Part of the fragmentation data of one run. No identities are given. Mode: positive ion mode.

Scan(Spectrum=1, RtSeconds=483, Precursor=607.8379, mzs=[89.061, 103.076, 129.070, 145.067, 147.046, 147.103, 148.982, 151.083, 159.105, 173.099, 189.094, 191.074, 207.033, 225.046, 233.121, 295.081, 299.062, 311.096, 389.212, 433.243, 509.254, 597.314], intensities=[194, 999, 155, 155, 188, 328, 138, 206, 144, 165, 180, 147, 139, 320, 137, 188, 247, 140, 134, 139, 139, 192])

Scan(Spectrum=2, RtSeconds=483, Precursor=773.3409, mzs=[103.078, 133.090, 135.001, 147.107, 195.117, 209.144, 281.049, 282.051, 283.048, 284.047, 299.063, 300.063, 301.058, 302.063, 372.095, 373.220, 415.040, 507.957, 687.957, 771.368, 771.411, 773.342], intensities=[57, 22, 22, 42, 21, 21, 21, 21, 47, 38, 49, 93, 197, 40, 20, 21, 28, 21, 25, 43, 20, 999])

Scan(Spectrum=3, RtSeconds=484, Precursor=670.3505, mzs=[102.067, 147.042, 214.060, 254.094, 263.122, 275.150, 281.130, 283.025, 285.008, 286.834, 303.075, 327.223, 341.019, 373.238, 394.169, 400.009, 430.235, 610.317, 665.434, 667.399, 668.442, 670.349], intensities=[41, 45, 32, 41, 43, 31, 46, 28, 30, 35, 32, 48, 30, 43, 29, 29, 34, 33, 45, 74, 31, 999])

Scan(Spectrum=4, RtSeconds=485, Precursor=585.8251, mzs=[103.076, 104.078, 145.067, 147.049, 147.103, 163.060, 172.100, 191.136, 225.043, 226.045, 282.052, 287.155, 299.062, 311.097, 320.707, 359.030, 389.209, 433.236, 482.181, 509.267, 558.012, 583.331], intensities=[999, 246, 181, 332, 629, 196, 418, 241, 351, 174, 183, 181, 401, 245, 194, 233, 235, 190, 202, 217, 174, 189])

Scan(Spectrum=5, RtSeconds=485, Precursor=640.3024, mzs=[89.060, 103.077, 104.083, 107.056, 129.073, 133.091, 147.101, 160.090, 172.079, 177.118, 198.114, 216.923, 231.034, 254.098, 338.123, 373.240, 405.225, 407.230, 477.268, 583.326, 638.419, 640.295], intensities=[100, 259, 116, 100, 101, 100, 149, 109, 108, 109, 100, 100, 129, 199, 103, 141, 104, 329, 130, 145, 103, 999])

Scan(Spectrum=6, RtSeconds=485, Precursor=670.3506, mzs=[103.025, 103.076, 132.990, 133.081, 147.104, 151.089, 201.041, 207.087, 208.090, 222.763, 223.107, 225.158, 253.210, 318.986, 328.825, 341.208, 359.026, 384.063, 477.023, 588.266, 612.835, 670.352], intensities=[282, 788, 230, 245, 308, 245, 219, 215, 227, 230, 275, 320, 219, 223, 275, 260, 305, 230, 227, 256, 334, 999])

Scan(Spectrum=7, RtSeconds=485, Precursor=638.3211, mzs=[103.076, 145.070, 147.047, 147.102, 151.020, 164.076, 164.925, 173.114, 191.137, 211.034, 254.099, 307.105, 307.874, 350.128, 359.029, 361.030, 371.067, 394.147, 433.238, 541.268, 629.963, 635.444], intensities=[999, 168, 145, 217, 154, 152, 145, 201, 217, 145, 273, 194, 217, 159, 177, 149, 147, 152, 196, 189, 161, 180])

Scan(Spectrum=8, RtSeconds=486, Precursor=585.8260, mzs=[77.006, 103.075, 147.048, 147.102, 151.087, 172.098, 173.098, 189.094, 207.032, 207.088, 225.041, 227.023, 281.054, 299.063, 301.057, 301.166, 311.095, 364.166, 365.171, 433.247, 553.288, 558.021], intensities=[180, 999, 345, 309, 170, 202, 156, 120, 267, 125, 359, 126, 166, 260, 169, 246, 250, 130, 130, 125, 166, 255])

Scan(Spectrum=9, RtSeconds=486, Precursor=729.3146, mzs=[103.075, 104.077, 147.047, 151.999, 188.108, 216.923, 225.045, 229.146, 249.991, 255.150, 282.051, 283.048, 284.051, 285.052, 299.056, 300.063, 301.059, 302.056, 433.313, 478.879, 708.700, 729.313], intensities=[37, 23, 32, 24, 23, 21, 21, 21, 23, 24, 68, 42, 21, 23, 68, 66, 135, 32, 21, 23, 25, 999])

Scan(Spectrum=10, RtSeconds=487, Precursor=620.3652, mzs=[103.075, 147.101, 221.085, 239.094, 287.948, 289.941, 331.951, 351.959, 352.945, 353.953, 393.971, 413.976, 415.972, 455.986, 475.993, 477.990, 478.989, 540.005, 541.009, 558.017, 618.287, 618.789], intensities=[157, 88, 92, 76, 77, 89, 108, 185, 78, 92, 311, 159, 176, 199, 221, 450, 88, 999, 148, 413, 357, 444])

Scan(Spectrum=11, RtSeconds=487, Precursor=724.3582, mzs=[89.056, 102.872, 103.076, 133.090, 134.096, 147.103, 173.082, 177.107, 241.120, 254.101, 281.051, 282.051, 283.048, 284.047, 299.061, 300.063, 301.063, 302.059, 327.223, 385.241, 622.842, 724.357], intensities=[32, 36, 90, 51, 45, 69, 46, 47, 47, 39, 517, 166, 103, 36, 999, 388, 178, 86, 43, 35, 35, 46])

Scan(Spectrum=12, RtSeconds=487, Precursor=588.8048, mzs=[103.075, 104.094, 107.050, 145.012, 147.105, 148.106, 159.104, 164.931, 172.096, 225.043, 249.911, 269.099, 319.172, 407.227, 407.708, 510.259, 525.204, 554.316, 558.016, 588.806], intensities=[287, 57, 44, 43, 81, 66, 45, 69, 63, 60, 53, 50, 68, 88, 44, 49, 59, 44, 62, 999])

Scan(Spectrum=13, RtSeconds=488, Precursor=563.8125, mzs=[103.074, 104.077, 145.066, 147.046, 147.104, 148.103, 149.045, 172.098, 189.092, 207.033, 207.088, 225.046, 226.041, 281.053, 299.063, 319.175, 362.111, 363.196, 389.213, 407.214, 561.284, 561.611], intensities=[999, 339, 384, 449, 335, 322, 306, 348, 420, 407, 407, 794, 293, 446, 706, 371, 296, 446, 631, 299, 332, 309])

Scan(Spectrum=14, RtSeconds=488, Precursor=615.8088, mzs=[99.060, 102.063, 103.075, 105.086, 118.085, 146.078, 147.051, 151.081, 161.138, 164.921, 187.002, 191.130, 235.167, 266.995, 275.153, 326.975, 360.021, 371.061, 383.056, 390.222, 431.812, 539.297], intensities=[165, 160, 999, 167, 184, 170, 302, 250, 158, 163, 160, 158, 325, 174, 247, 160, 170, 224, 292, 163, 203, 163])

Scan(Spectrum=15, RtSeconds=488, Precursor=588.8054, mzs=[98.926, 103.076, 117.100, 130.090, 146.909, 147.049, 189.094, 192.038, 213.177, 255.108, 299.065, 319.170, 371.067, 377.232, 378.701, 391.195, 440.819, 451.258, 510.250, 539.310, 558.021, 588.805], intensities=[92, 248, 81, 92, 85, 88, 78, 87, 85, 80, 82, 80, 121, 82, 83, 85, 80, 90, 87, 85, 102, 999])

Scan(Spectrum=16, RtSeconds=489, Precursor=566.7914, mzs=[89.066, 103.077, 104.078, 147.045, 199.093, 281.055, 283.001, 299.062, 301.052, 301.163, 312.102, 320.128, 359.031, 363.199, 389.212, 433.240, 481.176, 509.249, 509.293, 553.276, 564.264, 566.790], intensities=[53, 129, 47, 72, 51, 71, 45, 76, 56, 48, 56, 70, 62, 47, 80, 96, 75, 57, 45, 140, 57, 999])

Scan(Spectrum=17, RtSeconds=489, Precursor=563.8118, mzs=[89.058, 102.068, 103.076, 133.088, 146.074, 147.049, 147.102, 151.086, 163.061, 189.095, 199.096, 207.036, 243.118, 251.112, 299.064, 311.103, 319.182, 363.196, 390.218, 407.224, 481.163, 482.175], intensities=[262, 323, 999, 250, 226, 515, 350, 435, 250, 272, 245, 284, 319, 236, 258, 221, 503, 294, 221, 255, 394, 224])

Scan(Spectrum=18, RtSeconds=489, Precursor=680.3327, mzs=[89.040, 89.066, 103.076, 103.093, 132.990, 133.084, 133.105, 147.102, 164.924, 191.074, 281.054, 282.054, 283.049, 285.024, 299.062, 300.063, 301.061, 324.101, 389.258, 451.247, 539.302, 680.336], intensities=[37, 35, 200, 35, 53, 48, 44, 103, 46, 41, 469, 126, 62, 35, 999, 321, 196, 46, 36, 40, 37, 113])

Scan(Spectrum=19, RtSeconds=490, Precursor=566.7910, mzs=[103.075, 122.096, 147.103, 148.108, 207.034, 225.044, 240.083, 251.066, 299.059, 300.060, 311.046, 311.097, 321.152, 326.103, 342.656, 346.195, 366.151, 389.211, 398.710, 482.170, 539.295, 566.793], intensities=[189, 58, 60, 65, 51, 46, 51, 45, 66, 44, 46, 58, 71, 51, 45, 52, 50, 58, 45, 60, 50, 999])

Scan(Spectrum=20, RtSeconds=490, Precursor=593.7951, mzs=[102.071, 103.077, 129.066, 147.104, 151.086, 173.100, 178.114, 189.092, 191.129, 255.064, 275.154, 287.017, 311.028, 341.022, 342.017, 359.032, 371.065, 373.047, 383.059, 389.214, 433.246, 477.257], intensities=[278, 999, 265, 297, 225, 400, 240, 262, 309, 228, 321, 259, 315, 237, 231, 734, 955, 247, 272, 371, 303, 321])

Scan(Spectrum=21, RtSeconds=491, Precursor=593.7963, mzs=[103.076, 147.046, 147.102, 164.930, 173.102, 186.115, 189.089, 195.053, 200.106, 225.045, 267.002, 285.005, 301.161, 341.016, 345.190, 359.029, 360.030, 363.196, 371.064, 383.062, 433.236, 495.282], intensities=[999, 321, 317, 233, 268, 275, 226, 240, 210, 254, 212, 196, 242, 200, 214, 263, 228, 214, 219, 191, 219, 233])

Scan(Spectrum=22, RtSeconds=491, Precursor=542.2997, mzs=[87.045, 103.075, 115.080, 117.074, 131.094, 147.046, 151.089, 158.960, 175.061, 207.089, 225.046, 227.037, 234.124, 249.189, 281.047, 282.049, 299.061, 301.161, 311.097, 345.187, 363.197, 509.255], intensities=[530, 999, 462, 537, 542, 746, 542, 833, 475, 956, 728, 697, 592, 475, 462, 542, 697, 500, 500, 672, 654, 598])

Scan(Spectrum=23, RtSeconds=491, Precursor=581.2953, mzs=[102.069, 103.078, 133.090, 145.077, 189.097, 209.083, 221.066, 226.952, 227.104, 247.030, 285.017, 299.882, 341.023, 359.027, 371.064, 419.055, 451.258, 470.372, 522.238, 545.290, 579.343, 581.295], intensities=[92, 106, 92, 125, 111, 107, 88, 106, 86, 94, 89, 82, 82, 100, 88, 89, 139, 82, 82, 82, 94, 999])

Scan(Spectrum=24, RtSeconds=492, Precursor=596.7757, mzs=[103.077, 117.095, 147.101, 149.044, 168.086, 172.096, 185.892, 199.091, 254.905, 284.995, 306.849, 308.101, 327.234, 371.070, 372.070, 417.120, 477.270, 567.297, 580.465, 587.374, 594.853, 596.776], intensities=[249, 146, 418, 146, 155, 260, 153, 185, 141, 139, 139, 226, 153, 233, 164, 141, 144, 144, 228, 141, 144, 999])

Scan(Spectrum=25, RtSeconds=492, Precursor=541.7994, mzs=[103.076, 133.068, 147.047, 147.102, 162.056, 207.034, 207.084, 208.037, 225.043, 226.043, 231.122, 249.076, 270.144, 283.023, 295.089, 300.065, 301.172, 311.097, 319.168, 345.188, 465.249, 481.168], intensities=[999, 201, 620, 207, 169, 311, 216, 193, 277, 254, 222, 243, 197, 235, 171, 182, 224, 190, 188, 182, 178, 195])

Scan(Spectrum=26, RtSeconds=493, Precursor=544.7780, mzs=[101.041, 101.069, 103.076, 133.089, 186.115, 225.044, 254.103, 273.994, 279.095, 299.066, 311.095, 360.693, 481.162, 495.280, 509.282, 510.249, 542.349, 543.143, 544.778], intensities=[42, 84, 162, 65, 42, 64, 45, 50, 48, 90, 103, 53, 66, 55, 65, 58, 42, 43, 999])

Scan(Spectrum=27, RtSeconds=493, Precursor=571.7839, mzs=[103.076, 133.089, 145.073, 146.982, 147.099, 164.925, 189.095, 199.097, 250.175, 251.053, 259.311, 267.994, 268.112, 275.146, 301.163, 359.030, 361.024, 363.199, 364.203, 371.065, 382.079, 433.241], intensities=[837, 221, 245, 233, 392, 248, 245, 224, 343, 297, 218, 236, 218, 325, 310, 999, 355, 337, 267, 472, 227, 221])

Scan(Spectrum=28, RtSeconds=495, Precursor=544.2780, mzs=[89.041, 103.074, 107.969, 118.078, 127.069, 151.087, 156.070, 176.064, 190.074, 195.106, 200.131, 235.068, 264.908, 265.880, 312.099, 315.099, 345.191, 346.110, 363.191, 465.258, 509.877, 544.280], intensities=[104, 276, 101, 89, 94, 89, 91, 94, 91, 94, 95, 91, 118, 89, 107, 89, 124, 101, 110, 100, 129, 999])

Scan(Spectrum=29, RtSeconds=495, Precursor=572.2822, mzs=[103.077, 117.093, 133.089, 147.104, 156.953, 165.089, 179.119, 186.106, 191.128, 231.115, 234.934, 243.137, 254.098, 269.863, 287.006, 299.053, 343.018, 359.030, 371.062, 373.077, 433.267, 477.265], intensities=[835, 269, 533, 558, 256, 294, 256, 285, 256, 319, 248, 243, 332, 281, 365, 315, 369, 999, 327, 453, 269, 273])

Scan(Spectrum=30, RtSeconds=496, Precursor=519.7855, mzs=[103.078, 147.046, 147.102, 207.032, 208.038, 212.150, 225.045, 241.036, 244.867, 251.056, 269.122, 284.854, 298.149, 319.165, 342.158, 344.983, 345.197, 363.194, 389.221, 481.184], intensities=[999, 833, 557, 362, 295, 366, 909, 290, 328, 519, 285, 385, 314, 466, 381, 352, 290, 285, 338, 466])

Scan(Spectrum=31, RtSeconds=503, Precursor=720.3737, mzs=[89.056, 103.075, 117.099, 124.082, 129.071, 145.072, 147.099, 164.921, 173.080, 225.042, 275.150, 319.164, 363.204, 408.238, 426.228, 526.856, 544.780, 553.287, 597.311, 676.434, 718.400, 720.371], intensities=[83, 304, 97, 138, 83, 76, 214, 75, 72, 99, 101, 73, 86, 77, 82, 86, 89, 75, 73, 86, 132, 999])

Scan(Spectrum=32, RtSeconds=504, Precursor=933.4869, mzs=[103.074, 147.103, 172.095, 183.108, 207.088, 212.055, 225.048, 251.104, 263.117, 269.076, 278.123, 287.215, 291.149, 371.213, 451.270, 758.886, 804.050, 823.258, 835.413, 929.955, 931.537, 933.487], intensities=[247, 91, 51, 65, 85, 58, 53, 69, 51, 58, 51, 70, 56, 55, 52, 51, 61, 53, 52, 66, 62, 999])

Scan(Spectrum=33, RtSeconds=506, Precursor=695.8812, mzs=[87.047, 90.067, 103.076, 124.087, 133.045, 133.093, 147.045, 149.051, 151.083, 165.110, 184.892, 191.126, 271.147, 275.144, 284.048, 297.038, 355.116, 431.758, 597.319, 599.321, 641.367, 688.750], intensities=[249, 231, 999, 395, 225, 206, 279, 258, 416, 246, 203, 273, 328, 206, 206, 295, 203, 225, 222, 273, 282, 225])

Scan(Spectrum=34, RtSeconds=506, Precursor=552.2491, mzs=[103.038, 107.967, 123.080, 147.042, 160.093, 164.931, 170.103, 172.100, 179.031, 184.985, 190.057, 195.076, 213.017, 241.201, 254.112, 281.052, 335.230, 414.833, 433.234, 451.235, 454.333, 550.628], intensities=[509, 645, 385, 335, 366, 385, 409, 999, 335, 372, 366, 366, 341, 366, 409, 552, 478, 422, 509, 348, 335, 633])

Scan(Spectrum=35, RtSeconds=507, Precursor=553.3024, mzs=[103.075, 112.077, 132.992, 158.972, 164.931, 172.096, 173.111, 208.100, 216.932, 261.148, 301.147, 321.148, 326.809, 337.725, 355.070, 375.175, 379.188, 392.044, 550.631, 551.620, 551.648, 553.302], intensities=[15, 20, 15, 20, 15, 28, 15, 18, 15, 15, 15, 15, 15, 20, 15, 31, 15, 17, 33, 19, 21, 999])

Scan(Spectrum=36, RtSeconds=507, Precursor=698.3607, mzs=[103.077, 124.090, 127.091, 147.046, 149.043, 160.052, 165.132, 172.096, 208.028, 226.036, 254.100, 271.139, 319.187, 342.212, 342.708, 355.067, 407.218, 553.316, 583.381, 603.431, 695.601, 698.357], intensities=[290, 150, 165, 132, 107, 112, 112, 485, 130, 114, 130, 150, 150, 125, 114, 132, 152, 109, 116, 112, 114, 999])

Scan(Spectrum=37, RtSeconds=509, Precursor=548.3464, mzs=[95.086, 123.080, 124.080, 124.116, 172.097, 182.955, 186.119, 194.097, 213.119, 231.125, 297.124, 313.210, 346.336, 355.235, 413.999, 418.990, 419.197, 420.197, 423.277, 424.292, 437.214, 545.414], intensities=[96, 999, 125, 106, 129, 104, 99, 111, 122, 106, 252, 98, 94, 102, 91, 91, 272, 94, 269, 125, 98, 111])

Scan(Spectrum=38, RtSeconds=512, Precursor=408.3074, mzs=[81.017, 87.047, 118.065, 124.090, 136.074, 150.096, 155.088, 167.093, 178.119, 192.135, 199.041, 206.152, 207.130, 221.173, 241.000, 250.178, 251.186, 252.878, 266.091, 266.169, 268.112, 349.187], intensities=[97, 163, 107, 111, 109, 209, 98, 105, 283, 277, 146, 251, 109, 163, 123, 999, 174, 97, 97, 167, 111, 104])

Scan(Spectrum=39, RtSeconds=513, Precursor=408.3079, mzs=[85.070, 94.026, 108.042, 109.050, 136.073, 142.013, 150.090, 166.166, 178.121, 186.114, 192.134, 203.030, 206.148, 218.872, 248.156, 250.087, 250.177, 251.185, 254.115, 266.173, 267.173, 267.193], intensities=[181, 385, 155, 138, 174, 131, 250, 120, 726, 174, 269, 114, 274, 164, 192, 114, 999, 362, 129, 327, 140, 134])

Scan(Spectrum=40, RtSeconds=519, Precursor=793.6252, mzs=[81.018, 136.072, 137.083, 164.104, 178.120, 179.123, 192.135, 206.151, 220.167, 221.174, 222.179, 248.160, 249.171, 250.179, 251.181, 252.186, 266.173, 267.177, 294.166, 362.303, 363.302, 408.306], intensities=[67, 87, 48, 124, 116, 38, 83, 160, 100, 889, 135, 58, 50, 999, 140, 47, 374, 50, 60, 138, 44, 93])

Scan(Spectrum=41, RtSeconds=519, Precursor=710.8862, mzs=[103.075, 117.095, 129.073, 140.090, 145.064, 147.049, 147.100, 151.086, 173.096, 195.050, 199.097, 221.066, 250.180, 263.115, 281.046, 283.044, 290.160, 301.055, 583.329, 643.331, 685.364, 710.881], intensities=[999, 614, 429, 349, 527, 585, 585, 726, 876, 341, 327, 374, 360, 367, 378, 352, 370, 360, 392, 327, 483, 414])

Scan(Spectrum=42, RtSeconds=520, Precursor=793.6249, mzs=[103.077, 124.088, 136.073, 150.088, 151.101, 164.104, 178.118, 179.131, 192.133, 206.151, 220.167, 221.175, 222.180, 248.161, 249.171, 250.178, 251.182, 266.172, 267.174, 362.301, 408.306, 413.186], intensities=[53, 54, 85, 107, 52, 114, 182, 91, 62, 202, 128, 669, 157, 71, 53, 999, 210, 243, 71, 134, 85, 60])

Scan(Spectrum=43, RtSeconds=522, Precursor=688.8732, mzs=[87.042, 103.076, 117.091, 133.086, 147.047, 147.101, 148.050, 151.084, 173.097, 207.032, 225.045, 233.116, 281.047, 299.062, 300.066, 323.100, 325.078, 389.219, 401.175, 477.256, 671.340, 685.359], intensities=[107, 999, 107, 130, 110, 264, 110, 266, 295, 109, 130, 107, 209, 271, 107, 112, 111, 126, 131, 125, 107, 134])

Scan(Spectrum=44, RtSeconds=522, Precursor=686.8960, mzs=[103.076, 129.072, 147.048, 147.100, 149.046, 151.083, 167.058, 173.098, 177.115, 189.095, 195.109, 207.035, 225.044, 235.161, 249.083, 281.051, 299.061, 300.058, 301.160, 317.159, 583.268, 684.818], intensities=[999, 117, 239, 261, 128, 381, 113, 117, 228, 135, 89, 101, 148, 123, 101, 139, 207, 99, 133, 96, 89, 101])

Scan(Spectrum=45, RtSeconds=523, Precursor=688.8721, mzs=[87.051, 103.076, 104.078, 129.073, 138.084, 147.047, 147.101, 151.083, 172.097, 173.102, 191.075, 207.089, 233.118, 235.155, 251.109, 281.047, 299.059, 397.813, 407.229, 451.248, 583.316, 641.329], intensities=[130, 999, 118, 182, 125, 246, 559, 172, 130, 178, 127, 134, 191, 158, 134, 169, 341, 139, 130, 286, 134, 146])

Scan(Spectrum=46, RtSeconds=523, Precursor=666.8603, mzs=[103.076, 147.045, 147.102, 148.046, 149.047, 151.085, 173.099, 177.043, 190.097, 191.091, 195.121, 207.031, 210.107, 226.043, 249.084, 281.047, 282.053, 299.064, 389.215, 434.236, 599.216, 664.920], intensities=[999, 293, 532, 212, 232, 384, 443, 203, 229, 203, 223, 199, 205, 210, 223, 349, 220, 388, 212, 245, 223, 280])

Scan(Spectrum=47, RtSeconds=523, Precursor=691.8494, mzs=[88.057, 102.069, 103.075, 129.071, 148.105, 151.083, 173.098, 191.126, 192.133, 266.178, 281.058, 315.116, 325.079, 408.897, 451.240, 495.279, 526.339, 539.308, 542.893, 686.364, 690.263, 691.853], intensities=[70, 68, 289, 78, 74, 96, 283, 91, 68, 72, 124, 69, 82, 72, 79, 85, 69, 73, 163, 77, 74, 999])

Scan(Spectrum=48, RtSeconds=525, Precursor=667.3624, mzs=[103.074, 117.093, 129.072, 133.084, 147.049, 147.099, 149.045, 151.084, 173.095, 175.057, 175.093, 184.893, 191.073, 191.132, 195.053, 195.110, 219.084, 227.022, 299.062, 345.181, 597.315, 599.222], intensities=[999, 244, 281, 190, 395, 707, 345, 329, 288, 316, 184, 257, 205, 240, 294, 343, 230, 320, 589, 188, 296, 217])

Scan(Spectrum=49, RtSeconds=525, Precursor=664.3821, mzs=[103.075, 117.094, 147.048, 147.101, 148.050, 151.086, 195.104, 206.938, 225.045, 264.119, 281.052, 286.144, 299.064, 322.164, 351.170, 355.073, 356.063, 369.107, 397.147, 495.272, 539.299, 662.795], intensities=[999, 275, 269, 609, 233, 212, 237, 164, 320, 184, 204, 156, 600, 154, 214, 168, 168, 216, 186, 188, 170, 206])

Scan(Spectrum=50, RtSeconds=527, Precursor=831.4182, mzs=[103.076, 104.023, 123.937, 158.091, 163.062, 180.091, 191.129, 192.011, 193.070, 195.109, 225.039, 249.073, 275.153, 297.093, 331.965, 363.194, 404.758, 555.256, 712.370, 763.209, 829.375, 831.414], intensities=[167, 37, 37, 37, 71, 39, 55, 37, 47, 38, 68, 37, 37, 44, 37, 43, 36, 37, 36, 39, 39, 999])

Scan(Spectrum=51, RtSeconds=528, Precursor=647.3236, mzs=[103.074, 129.071, 133.090, 147.050, 147.067, 151.083, 163.061, 173.095, 195.111, 207.032, 232.117, 281.049, 299.057, 345.187, 433.245, 451.246, 521.283, 525.196, 539.305, 599.217, 641.345, 647.324], intensities=[120, 101, 78, 64, 54, 57, 72, 72, 59, 70, 67, 68, 91, 48, 75, 80, 50, 48, 53, 55, 52, 999])

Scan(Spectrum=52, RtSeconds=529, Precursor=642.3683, mzs=[80.919, 90.977, 103.075, 124.085, 147.048, 147.102, 151.086, 173.101, 189.094, 191.126, 207.028, 221.065, 225.041, 237.075, 254.096, 281.053, 284.807, 299.059, 408.225, 451.252, 598.308, 599.207], intensities=[188, 197, 999, 380, 338, 619, 249, 239, 291, 223, 190, 345, 274, 331, 190, 324, 260, 469, 192, 270, 204, 192])

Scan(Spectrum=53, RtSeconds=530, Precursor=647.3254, mzs=[98.987, 103.076, 108.082, 151.086, 155.066, 165.094, 167.055, 172.121, 173.098, 191.129, 219.178, 253.165, 257.130, 299.059, 347.183, 363.199, 433.244, 483.152, 495.276, 539.303, 583.267, 647.325], intensities=[102, 129, 56, 89, 55, 60, 62, 49, 59, 54, 51, 85, 52, 113, 66, 52, 68, 65, 60, 65, 50, 999])

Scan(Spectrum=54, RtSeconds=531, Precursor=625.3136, mzs=[103.075, 147.103, 329.954, 331.953, 393.971, 415.971, 455.986, 475.992, 477.990, 540.006, 541.006, 558.017, 622.028, 623.031, 625.313], intensities=[25, 22, 22, 29, 71, 31, 34, 48, 43, 106, 33, 58, 999, 309, 202])

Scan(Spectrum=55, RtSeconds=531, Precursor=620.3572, mzs=[103.076, 125.992, 267.942, 269.996, 289.945, 331.954, 333.953, 351.958, 393.969, 411.983, 413.975, 415.972, 416.954, 455.987, 457.984, 475.994, 477.987, 478.998, 540.006, 541.006, 558.016, 559.015], intensities=[105, 116, 53, 57, 101, 116, 56, 97, 225, 55, 149, 123, 58, 232, 78, 182, 372, 75, 999, 152, 400, 71])

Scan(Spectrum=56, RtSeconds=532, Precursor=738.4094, mzs=[103.076, 133.085, 146.096, 147.048, 147.101, 159.104, 191.076, 195.053, 207.031, 207.096, 219.087, 221.074, 225.044, 226.042, 237.076, 249.074, 251.113, 265.089, 281.112, 295.103, 313.116, 738.410], intensities=[999, 158, 192, 270, 581, 147, 280, 337, 285, 149, 151, 185, 902, 274, 248, 171, 190, 175, 237, 259, 267, 652])

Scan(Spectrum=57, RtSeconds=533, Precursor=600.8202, mzs=[89.047, 103.075, 147.046, 147.100, 149.046, 150.042, 167.066, 172.100, 210.107, 251.110, 255.057, 268.118, 281.053, 283.045, 299.064, 312.672, 345.185, 384.066, 558.019, 584.297, 597.226, 597.304], intensities=[231, 999, 542, 646, 396, 305, 231, 301, 405, 292, 426, 238, 286, 250, 478, 253, 299, 228, 259, 329, 231, 347])

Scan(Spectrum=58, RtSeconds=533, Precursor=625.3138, mzs=[331.952, 393.970, 415.975, 455.986, 457.987, 475.995, 477.989, 478.997, 540.005, 541.006, 558.015, 622.028, 623.029, 625.312], intensities=[32, 63, 21, 33, 26, 31, 65, 25, 126, 49, 43, 999, 369, 112])

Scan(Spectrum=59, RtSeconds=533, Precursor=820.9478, mzs=[103.075, 147.045, 147.101, 151.086, 223.059, 237.081, 255.093, 263.117, 299.059, 341.206, 379.695, 381.210, 407.227, 419.001, 451.252, 495.272, 496.266, 553.267, 659.236, 786.075, 787.390, 819.085], intensities=[999, 133, 387, 188, 117, 194, 112, 132, 103, 126, 115, 136, 102, 99, 124, 109, 138, 109, 103, 106, 102, 108])

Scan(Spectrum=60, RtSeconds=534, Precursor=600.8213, mzs=[103.076, 145.073, 147.051, 147.107, 149.045, 163.061, 177.041, 184.887, 225.047, 226.045, 235.110, 281.047, 299.060, 300.056, 301.166, 345.188, 433.238, 481.167, 482.175, 597.314, 598.222, 599.212], intensities=[999, 197, 310, 171, 240, 230, 232, 181, 185, 226, 195, 302, 390, 177, 339, 222, 175, 160, 218, 280, 173, 216])

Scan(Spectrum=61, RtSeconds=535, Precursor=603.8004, mzs=[103.076, 117.095, 149.045, 158.975, 184.886, 231.131, 239.077, 281.048, 299.060, 300.061, 301.152, 323.103, 331.178, 389.219, 433.228, 477.262, 481.178, 525.213, 553.275, 555.182, 558.188, 603.799], intensities=[63, 38, 38, 47, 38, 37, 41, 54, 50, 60, 40, 37, 39, 47, 41, 40, 48, 42, 41, 48, 49, 999])

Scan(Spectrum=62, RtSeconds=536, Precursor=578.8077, mzs=[103.075, 104.079, 129.069, 147.047, 147.102, 149.048, 155.068, 172.101, 209.111, 218.945, 225.041, 235.105, 299.053, 301.063, 301.158, 312.164, 345.185, 355.064, 407.221, 436.243, 465.238, 481.170], intensities=[999, 176, 162, 198, 203, 392, 171, 252, 169, 191, 184, 245, 279, 171, 191, 181, 174, 247, 213, 193, 181, 240])

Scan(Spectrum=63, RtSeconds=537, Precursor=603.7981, mzs=[103.073, 108.045, 129.075, 146.096, 165.061, 172.096, 217.181, 242.858, 253.174, 277.142, 284.807, 323.089, 345.191, 370.007, 373.299, 407.224, 415.172, 479.287, 497.379, 530.265, 600.996, 603.796], intensities=[286, 123, 189, 148, 123, 174, 151, 140, 123, 146, 221, 131, 191, 144, 123, 121, 125, 138, 121, 129, 138, 999])

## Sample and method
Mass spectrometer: maXis
Study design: Background analysis of catchall buccal swabs, run without human sample material, to characterise chemical background from the swab itself. Swab extracts and zero-volume injections were analysed by positive-mode LC-MS/MS.
Sample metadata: run type: blank; method: C18 reversed phase, positive mode, LC-MS/MS, maXis Impact
Dataset: Swab background analysis of catchall buccal swabs
MassIVE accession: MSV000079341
